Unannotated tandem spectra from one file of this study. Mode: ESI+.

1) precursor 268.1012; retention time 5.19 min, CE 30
mz_values <- c(122.032, 126.022, 127.026, 136.062, 140.043, 208.064, 209.067, 226.846, 268.105)
intensity_values <- c(8, 50, 12, 20, 42, 51, 100, 16, 16)

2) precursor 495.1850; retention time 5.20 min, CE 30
mz_values <- c(70.065, 226.849, 267.039, 267.074, 267.094, 270.315, 285.075, 303.087, 398.123)
intensity_values <- c(11, 57, 39, 100, 8, 9, 9, 17, 17)

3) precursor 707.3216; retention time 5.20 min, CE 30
mz_values <- c(154.048, 226.848, 251.100, 479.210)
intensity_values <- c(15, 17, 100, 65)

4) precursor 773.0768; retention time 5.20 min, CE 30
mz_values <- c(85.898, 148.004, 169.986, 226.849, 273.018, 398.033, 523.048, 648.062, 773.077)
intensity_values <- c(1, 100, 2, 2, 38, 21, 41, 11, 24)

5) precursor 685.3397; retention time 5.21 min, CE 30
mz_values <- c(226.842, 226.860, 229.118)
intensity_values <- c(100, 57, 49)

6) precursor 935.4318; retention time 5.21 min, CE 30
mz_values <- c(138.053, 154.048, 226.847, 226.864, 251.100, 479.211, 707.317)
intensity_values <- c(6, 19, 42, 5, 100, 65, 13)

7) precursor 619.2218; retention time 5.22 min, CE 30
mz_values <- c(215.079, 226.849, 391.111)
intensity_values <- c(34, 22, 100)

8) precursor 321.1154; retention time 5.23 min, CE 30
mz_values <- c(226.840, 226.856, 321.116)
intensity_values <- c(4, 7, 100)

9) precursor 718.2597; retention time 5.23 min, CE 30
mz_values <- c(132.065, 226.842, 226.860, 229.118, 457.229, 718.259)
intensity_values <- c(11, 8, 4, 100, 12, 12)

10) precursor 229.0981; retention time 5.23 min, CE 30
mz_values <- c(70.065, 86.060, 132.066, 226.855, 229.096)
intensity_values <- c(100, 2, 22, 3, 1)

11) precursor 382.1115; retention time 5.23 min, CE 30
mz_values <- c(58.065, 59.069, 118.061, 122.032, 140.043, 160.076, 161.079, 226.849, 265.058, 337.111)
intensity_values <- c(100, 23, 8, 11, 65, 58, 62, 26, 14, 29)

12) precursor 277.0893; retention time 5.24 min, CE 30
mz_values <- c(226.847, 277.089)
intensity_values <- c(2, 100)

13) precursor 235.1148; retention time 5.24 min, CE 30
mz_values <- c(73.029, 118.061, 226.849)
intensity_values <- c(19, 100, 33)

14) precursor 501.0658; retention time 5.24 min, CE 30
mz_values <- c(108.011, 126.022, 226.853, 251.036, 376.051)
intensity_values <- c(2, 100, 7, 47, 9)

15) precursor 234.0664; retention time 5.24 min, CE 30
mz_values <- c(70.065, 84.081, 124.087, 226.849, 234.066)
intensity_values <- c(2, 2, 2, 6, 100)

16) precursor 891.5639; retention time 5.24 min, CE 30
mz_values <- c(132.065, 226.839, 226.850, 229.118, 891.565)
intensity_values <- c(13, 3, 6, 100, 5)

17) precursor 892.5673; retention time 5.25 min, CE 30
mz_values <- c(132.066, 133.069, 226.849, 229.118, 230.122, 892.570)
intensity_values <- c(15, 2, 21, 100, 22, 7)

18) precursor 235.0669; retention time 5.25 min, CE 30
mz_values <- c(73.029, 190.084, 226.850, 235.068)
intensity_values <- c(7, 10, 8, 100)

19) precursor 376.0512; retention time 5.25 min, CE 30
mz_values <- c(126.022, 199.086, 200.090, 226.851, 230.093, 251.037)
intensity_values <- c(100, 16, 46, 11, 11, 25)

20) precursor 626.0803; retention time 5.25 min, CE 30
mz_values <- c(126.022, 226.841, 226.857, 251.037, 376.051, 501.066)
intensity_values <- c(100, 7, 7, 40, 29, 17)

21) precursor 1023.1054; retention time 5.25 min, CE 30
mz_values <- c(118.061, 148.004, 226.841, 226.844, 226.857, 226.862, 226.872, 273.018, 398.033, 523.047, 773.077)
intensity_values <- c(11, 87, 7, 31, 7, 8, 4, 18, 57, 15, 100)

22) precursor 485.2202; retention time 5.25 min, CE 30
mz_values <- c(53.914, 84.081, 118.061, 226.842, 226.846, 226.849, 226.854, 226.858, 485.220)
intensity_values <- c(6, 2, 3, 5, 5, 11, 6, 3, 100)

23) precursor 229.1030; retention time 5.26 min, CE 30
mz_values <- c(70.065, 86.060, 132.065, 226.845)
intensity_values <- c(100, 2, 20, 3)

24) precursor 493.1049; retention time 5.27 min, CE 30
mz_values <- c(118.061, 226.849, 243.075)
intensity_values <- c(100, 23, 26)

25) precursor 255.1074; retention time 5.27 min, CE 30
mz_values <- c(72.081, 73.029, 84.081, 85.029, 91.039, 93.055, 110.071, 123.055, 137.071, 170.093, 195.077, 225.087, 226.844, 226.858, 237.087)
intensity_values <- c(43, 36, 47, 51, 44, 50, 85, 94, 48, 53, 50, 45, 100, 49, 46)

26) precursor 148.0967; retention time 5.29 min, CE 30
mz_values <- c(71.049, 82.065, 84.081, 86.060, 102.091, 112.076, 130.086, 148.097)
intensity_values <- c(20, 2, 18, 2, 43, 5, 10, 100)

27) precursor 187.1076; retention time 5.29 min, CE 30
mz_values <- c(55.054, 60.044, 70.029, 72.081, 74.024, 82.065, 84.081, 88.022, 99.092, 123.053, 123.092, 124.076, 128.071, 141.066, 141.102, 142.086, 159.113, 169.061, 170.081, 187.108)
intensity_values <- c(5, 7, 9, 92, 42, 97, 8, 12, 10, 6, 7, 12, 30, 6, 76, 7, 20, 5, 13, 100)

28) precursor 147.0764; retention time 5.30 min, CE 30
mz_values <- c(43.018, 55.054, 56.058, 60.044, 70.029, 76.039, 82.065, 83.069, 84.044, 84.081, 86.096, 87.055, 88.039, 100.076, 101.017, 101.079, 106.050, 112.039, 119.049, 123.964, 129.066, 129.074, 130.050, 147.076)
intensity_values <- c(1, 1, 2, 9, 6, 4, 6, 23, 4, 1, 4, 9, 100, 3, 17, 12, 1, 14, 1, 2, 2, 11, 17, 52)

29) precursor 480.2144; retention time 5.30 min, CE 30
mz_values <- c(113.060, 138.052, 154.048, 155.051, 226.841, 226.857, 251.100, 252.104)
intensity_values <- c(12, 9, 28, 9, 7, 7, 100, 93)

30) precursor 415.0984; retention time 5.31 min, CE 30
mz_values <- c(68.997, 187.071, 193.041, 194.045, 221.036, 222.040, 226.842, 226.860, 238.063, 239.066, 415.099)
intensity_values <- c(8, 15, 62, 70, 48, 100, 25, 11, 49, 87, 33)

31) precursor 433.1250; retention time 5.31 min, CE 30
mz_values <- c(85.028, 113.023, 125.015, 140.992, 141.995, 179.044, 180.047, 180.065, 208.042, 220.070, 221.074, 225.049, 226.052, 226.852, 239.084, 256.092, 257.095, 433.124)
intensity_values <- c(13, 6, 6, 6, 6, 6, 10, 6, 10, 5, 9, 8, 10, 16, 17, 6, 17, 100)

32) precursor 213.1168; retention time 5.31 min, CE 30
mz_values <- c(84.081, 167.118, 170.084, 198.079)
intensity_values <- c(18, 11, 16, 100)

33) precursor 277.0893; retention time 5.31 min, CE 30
mz_values <- c(226.849, 277.089)
intensity_values <- c(1, 100)

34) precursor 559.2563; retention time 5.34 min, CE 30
mz_values <- c(226.844, 226.849, 226.862, 347.222, 559.257)
intensity_values <- c(3, 3, 1, 1, 100)

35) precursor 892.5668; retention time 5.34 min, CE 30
mz_values <- c(132.065, 226.845, 226.849, 226.862, 229.118, 230.122, 892.564)
intensity_values <- c(14, 21, 8, 4, 100, 23, 7)

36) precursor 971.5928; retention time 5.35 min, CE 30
mz_values <- c(107.956, 121.050, 134.058, 226.849, 801.489, 886.539, 971.593)
intensity_values <- c(5, 1, 2, 4, 1, 7, 100)

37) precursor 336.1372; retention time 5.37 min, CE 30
mz_values <- c(160.076, 174.092, 186.091, 190.086, 190.122, 198.091, 213.102, 215.118, 226.849)
intensity_values <- c(33, 13, 11, 10, 10, 29, 13, 100, 38)

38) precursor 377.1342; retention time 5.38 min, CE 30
mz_values <- c(160.076, 199.087, 200.090, 201.102, 226.849, 377.133)
intensity_values <- c(3, 15, 9, 100, 1, 40)

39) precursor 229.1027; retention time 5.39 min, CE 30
mz_values <- c(70.065, 86.060, 132.065)
intensity_values <- c(100, 2, 22)

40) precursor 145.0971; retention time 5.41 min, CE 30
mz_values <- c(56.050, 58.065, 62.929, 82.065, 84.081, 84.960, 85.028, 85.084, 86.060, 86.097, 97.028, 100.076, 121.966, 127.086, 128.071, 128.107, 145.098)
intensity_values <- c(19, 3, 3, 5, 2, 7, 12, 5, 3, 6, 3, 100, 21, 2, 5, 4, 99)
